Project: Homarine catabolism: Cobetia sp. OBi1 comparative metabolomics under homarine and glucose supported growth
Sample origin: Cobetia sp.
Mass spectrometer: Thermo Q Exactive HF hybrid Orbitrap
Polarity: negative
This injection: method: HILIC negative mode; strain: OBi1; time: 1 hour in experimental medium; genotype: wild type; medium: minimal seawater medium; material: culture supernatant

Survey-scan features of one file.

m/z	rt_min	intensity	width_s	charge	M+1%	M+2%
200.002	5.38	1.8e7	22	1	8	4
238.095	5.40	8.3e5	78	-	-	-
83.024	5.41	2.2e6	8	-	-	-
107.035	5.41	2.1e6	5	-	-	-
80.964	5.41	1.3e6	89	-	-	-
82.040	5.41	1.2e6	8	-	-	-
132.056	5.41	8.7e5	5	-	-	-
65.013	5.41	8.7e5	4	-	-	-
145.051	5.41	7.4e5	5	-	-	-
120.056	5.41	5.7e5	5	-	-	-
68.013	5.41	4.9e5	7	-	-	-
106.040	5.43	8.7e6	5	1	5	-
109.040	5.43	1.3e6	9	-	-	-
91.029	5.43	9.4e5	9	-	-	-
92.024	5.43	8.0e5	4	-	-	-
136.040	5.57	8.0e6	29	1	8	-
92.050	5.57	1.4e6	30	1	8	-
95.979	5.65	1.0e6	103	-	-	-
214.081	5.65	5.0e5	11	-	-	-
96.976	5.72	6.8e5	39	-	-	-
83.024	5.75	1.5e6	6	-	-	-
82.040	5.75	1.0e6	4	-	-	-
65.013	5.75	9.1e5	4	-	-	-
91.029	5.75	8.4e5	6	-	-	-
92.024	5.75	6.4e5	4	-	-	-
106.040	5.77	7.6e6	4	1	5	-
107.035	5.77	1.2e6	5	-	-	-
109.040	5.77	1.0e6	5	-	-	-
132.056	5.77	6.7e5	5	-	-	-
96.976	5.93	6.8e5	5	-	-	-
106.040	6.04	8.8e6	4	1	5	-
109.040	6.04	1.5e6	4	-	-	-
107.035	6.04	1.4e6	5	-	-	-
91.029	6.04	1.1e6	4	-	-	-
82.040	6.04	1.0e6	4	-	-	-
132.056	6.04	8.1e5	5	-	-	-
65.013	6.04	8.0e5	4	-	-	-
145.051	6.04	7.6e5	4	-	-	-
92.024	6.04	7.1e5	4	-	-	-
68.013	6.04	4.9e5	4	-	-	-
